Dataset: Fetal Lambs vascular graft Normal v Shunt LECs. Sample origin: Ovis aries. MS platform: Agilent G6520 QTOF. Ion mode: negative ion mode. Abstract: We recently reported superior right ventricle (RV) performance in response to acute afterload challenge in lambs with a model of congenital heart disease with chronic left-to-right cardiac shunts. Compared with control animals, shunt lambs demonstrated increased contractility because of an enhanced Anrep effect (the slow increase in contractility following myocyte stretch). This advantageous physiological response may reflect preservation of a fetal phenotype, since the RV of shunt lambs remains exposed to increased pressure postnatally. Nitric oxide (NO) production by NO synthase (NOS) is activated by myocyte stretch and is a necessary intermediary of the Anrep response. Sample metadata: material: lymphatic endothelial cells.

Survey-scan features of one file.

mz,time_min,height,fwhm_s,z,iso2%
121.038,19.74,1.9e4,53,-,-
232.938,19.79,4.6e3,17,-,-
175.054,19.84,6.9e3,53,-,-
157.133,19.89,5.5e3,53,-,-
474.864,19.89,4.1e3,26,-,-
398.974,19.92,6.6e3,10,-,-
339.006,19.94,8.9e4,11,1,3
360.988,19.94,9.8e3,11,1,-
292.906,19.94,4.6e3,25,-,-
458.944,19.94,3.1e3,6,-,-
345.025,19.94,2.8e3,8,-,-
396.884,20.01,5.2e3,26,-,-
255.247,20.02,3.9e3,53,-,-
464.018,20.14,1.3e4,15,1,7
414.566,20.14,6.6e3,15,2,-
846.109,20.14,3.4e3,13,1,23
158.935,20.14,2.4e3,11,-,-
808.154,20.16,2.9e5,10,1,11
403.576,20.16,1.8e5,12,2,-
442.038,20.16,1.7e5,12,1,3
830.134,20.16,2.1e4,11,1,-
520.017,20.16,8.0e3,13,1,11
832.113,20.16,7.1e3,12,1,18
433.560,20.16,7.1e3,11,2,-
728.185,20.16,3.1e3,12,1,-
850.113,20.16,3.1e3,9,1,72
885.078,20.16,2.9e3,10,1,-
673.094,20.16,2.8e3,9,1,-
336.045,20.16,2.4e3,14,2,-
472.551,20.19,3.1e3,14,2,-
134.056,20.21,6.2e3,12,1,-
792.134,20.22,3.1e3,12,1,-
792.141,20.24,3.0e3,10,1,-
395.569,20.24,2.8e3,11,-,-
776.141,20.27,1.5e4,11,1,10
387.571,20.27,1.3e4,10,2,-
798.123,20.27,3.1e3,11,1,-
744.115,20.34,9.2e3,16,1,11
766.138,20.37,5.4e3,17,1,-
474.864,20.41,5.6e3,16,1,-
382.569,20.41,5.5e3,25,2,-
371.555,20.41,3.1e3,14,-,-
207.081,20.44,2.9e3,53,-,-
534.833,20.44,2.8e3,17,-,-
258.935,20.47,2.8e3,23,-,-
172.968,20.51,1.6e4,53,-,-
207.099,20.52,2.8e3,7,-,-
175.053,20.76,6.5e3,9,-,-
588.002,20.76,4.5e3,9,-,-
255.246,20.76,3.9e3,9,-,-
516.045,20.76,3.3e3,9,-,-
549.970,20.76,3.0e3,9,1,-
506.011,20.77,7.2e4,9,1,-
527.987,20.77,1.9e4,9,1,14
184.996,20.77,8.8e3,8,-,-
136.946,20.79,3.3e3,9,-,-
154.957,20.81,1.2e4,9,-,-
336.915,20.82,5.5e3,9,1,-
207.081,20.82,2.4e3,9,-,-
121.037,20.84,1.3e4,9,-,-
232.936,20.84,4.1e3,9,-,-
474.864,20.86,6.2e3,9,1,-
207.081,21.02,2.8e3,6,-,-
232.938,21.07,5.6e3,6,-,-
157.133,21.07,4.4e3,6,1,-
175.054,21.09,6.6e3,6,-,-
336.915,21.09,5.9e3,6,-,-
173.967,21.09,2.8e3,6,-,-
456.852,21.29,2.7e3,4,-,-
121.038,21.37,1.3e4,79,-,-
165.029,21.37,9.8e3,79,-,-
398.883,21.42,2.7e3,18,-,-
456.853,21.44,3.1e3,36,1,-
474.864,21.47,7.5e3,43,-,-
397.884,21.52,2.9e3,35,-,-
543.981,21.54,1.5e4,15,1,-
523.010,21.54,6.7e3,16,-,-
464.012,21.54,4.1e3,15,-,-
565.966,21.54,2.3e3,18,-,-
522.007,21.59,4.8e4,15,-,-
442.038,21.59,7.8e3,17,-,-
603.996,21.59,2.5e3,15,-,-
255.247,21.67,3.9e3,43,-,-
475.864,21.74,3.0e3,43,-,-
157.133,21.77,4.7e3,79,-,-
232.937,21.84,6.0e3,43,-,-
173.968,21.84,2.8e3,43,-,-
336.915,21.86,7.9e3,43,1,-
534.833,21.86,4.0e3,43,1,38
395.887,21.86,2.8e3,36,-,-
476.862,21.86,2.6e3,43,-,-
175.054,21.89,7.5e3,79,-,-
397.883,21.89,3.2e3,7,-,-
194.950,21.96,2.6e3,10,-,-
207.082,22.11,3.3e3,32,-,-
335.918,22.16,2.6e3,9,-,-
255.247,22.22,3.5e3,32,1,-
397.884,22.22,3.3e3,32,-,-
174.966,22.22,3.0e3,57,-,-
412.844,22.22,2.6e3,32,-,-
155.957,22.24,2.7e3,32,-,-
476.862,22.24,2.6e3,32,-,-
154.967,22.37,2.0e4,8,-,-
175.065,22.37,7.3e3,8,-,-
292.925,22.37,4.8e3,7,1,-
207.094,22.37,3.2e3,7,-,-
336.937,22.39,8.8e3,8,-,-
157.144,22.39,4.5e3,8,-,-
397.911,22.39,2.8e3,8,-,-
174.979,22.39,2.6e3,8,-,-
396.884,22.41,1.0e4,32,-,-
292.906,22.42,6.3e3,32,-,-
172.980,22.44,2.5e4,8,-,-
194.950,22.47,2.5e3,28,-,-
395.887,22.49,2.6e3,29,-,-
534.833,22.51,4.7e3,32,-,-
456.854,22.51,3.6e3,32,-,-
475.863,22.51,3.4e3,32,-,-
337.915,22.51,2.5e3,32,-,-
175.053,22.66,8.0e3,11,-,-
207.082,22.66,3.6e3,11,-,-
396.884,22.72,1.0e4,11,-,-
336.915,22.72,9.8e3,11,-,-
474.863,22.72,9.0e3,11,1,28
173.968,22.72,3.2e3,11,-,-
165.029,22.76,7.4e3,11,-,-
395.888,22.76,2.8e3,11,-,-
155.957,22.76,2.4e3,11,-,-
578.842,22.77,2.4e3,11,-,-
116.969,22.77,2.3e3,11,-,-
255.247,22.81,3.3e3,11,-,-
397.885,22.81,3.2e3,11,-,-
292.924,23.14,6.0e3,8,-,-
121.045,23.16,8.6e3,8,1,-
194.963,23.16,3.2e3,8,-,-
174.966,23.27,3.1e3,6,-,-
398.883,23.27,2.6e3,6,1,-
136.945,23.29,5.9e3,6,-,-
173.968,23.29,4.0e3,6,-,-
456.853,23.29,3.6e3,6,-,-
475.865,23.29,3.2e3,6,-,-
156.957,23.29,2.7e3,6,-,-
578.841,23.29,2.4e3,6,-,-
172.968,23.32,3.0e4,6,-,-
534.834,23.32,4.4e3,6,-,-
157.133,23.32,4.3e3,5,-,-
255.247,23.32,3.7e3,6,-,-
456.887,23.46,3.4e3,7,-,-
336.915,23.56,1.1e4,8,-,-
121.038,23.56,7.3e3,8,-,-
534.833,23.56,4.8e3,8,1,-
258.935,23.57,4.0e3,8,-,-
255.248,23.57,3.6e3,8,-,-
414.892,23.57,2.4e3,8,-,-
154.957,23.59,2.5e4,8,-,-
396.884,23.59,1.1e4,8,-,-
232.937,23.59,7.5e3,8,-,-
292.907,23.59,5.6e3,8,-,-
174.966,23.59,2.9e3,8,-,-
395.888,23.59,2.4e3,8,-,-
156.957,23.59,2.4e3,8,-,-
292.926,23.84,6.9e3,5,-,-
172.968,23.92,3.4e4,13,-,-
165.029,23.92,5.1e3,13,-,-
456.852,23.92,4.2e3,13,-,-
175.053,23.94,9.7e3,13,-,-
155.957,23.94,3.3e3,13,-,-
337.915,23.94,3.3e3,13,-,-
398.883,23.94,3.2e3,13,-,-
338.912,23.94,2.5e3,13,-,-
310.917,23.94,2.5e3,13,-,-
474.864,23.96,1.1e4,13,1,-
578.841,23.96,2.6e3,13,-,-
352.874,23.96,2.5e3,13,-,-
174.966,23.99,3.5e3,13,-,-
255.246,23.99,3.1e3,13,-,-
412.843,23.99,2.9e3,13,-,-
232.937,24.04,8.0e3,13,-,-
258.935,24.04,5.2e3,13,-,-
157.133,24.04,4.9e3,13,-,-
534.832,24.04,4.7e3,13,-,-
397.884,24.04,3.7e3,13,-,-
473.867,24.09,2.4e3,13,-,-
165.040,24.24,5.2e3,6,-,-
174.979,24.27,3.3e3,11,-,-
172.982,24.31,3.4e4,9,-,-
154.969,24.31,2.8e4,11,-,-
174.977,24.46,2.9e3,5,-,-
121.045,24.62,6.6e3,9,1,-
157.145,24.62,4.4e3,14,-,-
475.895,24.64,3.9e3,9,-,-
136.954,24.66,7.6e3,9,-,-
154.967,24.67,2.8e4,9,-,-
534.865,24.67,5.1e3,5,-,-
456.880,24.67,4.1e3,5,-,-
172.979,24.69,3.6e4,9,-,-
175.065,24.69,8.8e3,9,-,-
156.970,24.79,2.7e3,8,-,-
136.955,24.82,7.6e3,8,-,-
174.979,24.82,3.4e3,8,-,-
156.965,24.82,2.6e3,8,-,-
175.065,24.84,8.8e3,8,1,-
154.967,24.86,2.7e4,8,-,-
473.900,24.86,2.6e3,8,-,-
207.095,24.91,3.7e3,8,-,-
154.957,24.99,2.8e4,12,-,-
175.054,24.99,8.9e3,12,-,-
395.888,24.99,3.3e3,12,-,-
414.892,25.02,3.2e3,12,-,-
412.845,25.02,3.0e3,12,-,-
578.841,25.02,2.9e3,12,-,-
174.966,25.04,3.5e3,12,-,-
352.875,25.04,3.4e3,7,-,-
476.862,25.04,2.9e3,12,-,-
194.951,25.04,2.7e3,12,-,-
172.968,25.09,3.9e4,12,-,-
121.037,25.09,5.9e3,12,-,-
534.832,25.09,5.7e3,12,-,-
157.133,25.09,4.7e3,12,-,-
207.081,25.09,3.9e3,12,-,-
335.918,25.09,3.2e3,12,-,-
255.247,25.09,3.2e3,12,-,-
310.918,25.09,2.8e3,12,-,-
156.956,25.09,2.7e3,12,-,-
370.885,25.09,2.5e3,12,-,-
396.884,25.12,1.2e4,12,-,-
456.853,25.12,4.7e3,12,1,-
473.867,25.12,2.7e3,12,-,-
116.970,25.12,2.5e3,12,-,-
116.982,25.19,2.7e3,10,-,-
155.972,25.21,3.1e3,10,-,-
194.966,25.32,2.9e3,7,-,-
116.976,25.57,2.7e3,11,-,-
174.979,25.59,3.9e3,21,-,-
456.897,25.66,4.1e3,9,-,-
154.970,25.69,3.1e4,15,-,-
395.923,25.69,3.5e3,18,-,-
121.047,25.70,6.3e3,21,-,-
165.042,25.70,4.6e3,21,-,-
475.906,25.74,4.4e3,14,-,-
397.915,25.74,4.3e3,11,-,-
232.957,25.75,8.9e3,9,-,-
258.956,25.75,4.7e3,6,-,-
335.946,25.75,3.8e3,8,-,-
310.942,25.75,2.8e3,11,-,-
518.917,25.75,2.5e3,10,-,-
172.982,25.79,3.9e4,11,-,-
292.929,25.79,7.1e3,11,-,-
255.267,25.79,3.6e3,11,-,-
156.969,25.79,2.6e3,10,-,-
173.981,25.80,4.5e3,11,-,-
157.146,25.80,4.0e3,11,1,-
337.942,25.80,3.3e3,14,-,-
175.068,25.82,9.6e3,11,1,9
136.956,25.85,7.8e3,11,-,-
370.915,25.87,2.6e3,11,-,-
156.965,25.97,2.7e3,8,-,-
397.908,26.00,4.1e3,8,-,-
395.911,26.00,3.4e3,6,-,-
414.920,26.00,3.4e3,6,1,-
476.893,26.00,3.3e3,6,-,-
412.873,26.00,3.2e3,6,-,-
336.937,26.02,1.4e4,6,-,-
121.045,26.02,6.9e3,8,-,-
534.867,26.02,5.7e3,6,1,39
398.909,26.02,3.2e3,6,-,-
338.937,26.02,2.5e3,6,-,-
165.040,26.04,4.9e3,8,-,-
157.144,26.04,4.3e3,6,-,-
194.964,26.04,3.2e3,4,-,-
154.967,26.05,3.0e4,4,1,-
207.095,26.05,4.0e3,6,-,-
335.947,26.17,3.8e3,10,-,-
578.888,26.17,3.1e3,7,-,-
395.923,26.22,3.8e3,12,-,-
175.069,26.25,9.6e3,12,-,-
165.043,26.25,4.6e3,12,-,-
258.957,26.25,4.3e3,12,-,-
473.906,26.25,2.9e3,10,-,-
474.906,26.45,1.2e4,4,-,-
207.099,26.45,4.3e3,4,-,-
165.043,26.49,5.0e3,55,1,-
475.906,26.54,4.2e3,8,-,-
578.891,26.54,2.9e3,9,1,36
518.910,26.54,2.6e3,11,1,-
536.879,26.54,2.4e3,8,-,-
155.969,26.55,4.0e3,38,-,-
398.918,26.55,3.6e3,9,-,-
338.943,26.55,3.1e3,9,-,-
173.982,26.57,5.4e3,48,-,-
194.966,26.59,3.3e3,35,-,-
116.980,26.64,2.7e3,31,-,-
396.919,26.65,1.6e4,19,-,-
174.981,26.65,4.6e3,33,-,-
136.957,26.67,9.6e3,30,-,-
456.887,26.67,5.3e3,23,-,-
395.920,26.67,4.2e3,31,-,-
156.969,26.67,3.4e3,49,-,-
518.909,26.69,3.2e3,7,-,-
578.883,26.69,3.1e3,8,-,-
232.955,26.70,1.2e4,25,-,-
258.956,26.70,5.3e3,25,1,-
414.926,26.70,3.8e3,25,-,-
336.942,26.72,2.0e4,31,-,-
396.913,26.72,1.7e4,12,1,23
474.900,26.72,1.3e4,17,1,30
534.874,26.72,6.3e3,23,-,-
335.944,26.72,4.5e3,23,-,-
310.941,26.72,4.2e3,17,1,26
370.915,26.72,4.0e3,25,-,-
172.982,26.74,4.7e4,30,-,-
154.970,26.77,3.7e4,30,-,-
578.890,26.77,2.8e3,10,-,-
412.878,26.79,4.1e3,29,-,-
433.355,26.84,4.2e3,6,1,-
352.905,26.84,4.2e3,13,-,-
293.929,26.84,2.7e3,30,-,-
534.881,26.85,5.2e3,6,-,-
310.945,26.87,3.8e3,6,-,-
199.195,26.94,3.3e3,9,1,-
136.956,26.95,7.9e3,28,-,-
225.039,26.95,4.6e3,11,2,-
235.209,26.95,3.7e3,7,-,-
456.882,26.95,3.2e3,7,-,-
370.910,26.95,2.8e3,7,-,-
175.065,26.97,1.4e4,7,1,-
207.095,26.97,5.6e3,7,-,-
265.180,27.00,3.9e4,6,1,6
439.162,27.00,3.9e3,6,-,-
227.230,27.00,3.7e3,17,-,-
172.983,27.10,2.6e4,21,-,-
433.355,27.10,3.1e3,9,-,-
174.981,27.10,3.0e3,22,-,-
207.097,27.19,6.1e3,25,-,-
225.041,27.22,2.6e3,15,-,-
258.955,27.24,2.7e3,37,-,-
175.069,27.30,1.4e4,21,-,-
157.146,27.32,6.7e3,66,-,-
175.066,27.34,1.4e4,17,-,-
336.939,27.34,7.1e3,17,-,-
474.899,27.35,7.0e3,25,-,-
397.913,27.35,2.9e3,14,-,-
173.980,27.37,2.5e3,23,-,-
456.893,27.39,2.9e3,21,-,-
370.918,27.39,2.4e3,12,-,-
395.916,27.40,2.4e3,22,-,-
475.901,27.44,2.9e3,25,-,-
396.906,27.47,7.8e3,13,-,-
283.295,27.59,3.1e3,5,-,-
143.127,27.65,2.6e3,44,-,-
412.879,27.65,2.4e3,15,-,-
232.959,27.67,6.3e3,11,-,-
136.957,27.67,3.7e3,11,-,-
121.049,27.67,2.5e3,15,-,-
249.008,27.72,1.1e4,11,-,-
157.147,27.72,6.6e3,12,-,-
534.881,27.74,3.2e3,12,-,-
397.920,27.74,2.6e3,12,-,-
265.178,27.75,8.9e3,9,-,-
336.935,27.75,6.3e3,9,1,-
207.100,27.77,5.9e3,11,-,-
474.891,27.79,6.9e3,9,1,33
475.906,27.80,2.4e3,12,-,-
136.954,27.84,3.8e3,6,-,-
232.954,27.87,6.1e3,15,-,-
292.928,27.87,4.2e3,7,-,-
175.065,27.89,1.6e4,20,-,-
207.095,27.94,6.6e3,20,-,-
258.950,27.94,2.5e3,16,-,-
534.866,27.95,3.7e3,11,-,-
265.182,27.99,8.6e3,12,-,-
336.939,27.99,6.3e3,10,-,-
136.955,27.99,3.4e3,10,-,-
283.299,27.99,3.2e3,10,1,-
397.914,27.99,2.6e3,9,-,-
143.127,27.99,2.4e3,15,-,-
474.898,28.00,6.5e3,13,-,-
154.966,28.12,1.1e4,8,1,-
157.143,28.14,7.1e3,36,-,-
136.955,28.15,3.4e3,25,-,-
255.264,28.17,7.1e3,4,-,-
474.894,28.19,6.6e3,11,-,-
232.952,28.19,5.6e3,15,-,-
283.301,28.20,3.5e3,11,-,-
172.981,28.29,1.4e4,14,-,-
396.908,28.29,6.8e3,4,-,-
474.903,28.34,6.3e3,6,-,-
175.069,28.35,1.4e4,6,-,-
456.887,28.35,2.4e3,11,1,-
172.982,28.37,1.4e4,10,-,-
207.097,28.44,6.4e3,11,-,-
172.984,28.52,1.2e4,16,-,-
136.958,28.52,3.1e3,16,-,-
154.970,28.54,9.9e3,16,-,-
283.303,28.54,3.7e3,25,-,-
255.269,28.60,7.3e3,8,-,-
207.099,28.60,6.2e3,11,-,-
265.185,28.64,8.6e3,13,-,-
396.919,28.64,6.7e3,16,1,-
336.945,28.64,5.1e3,16,-,-
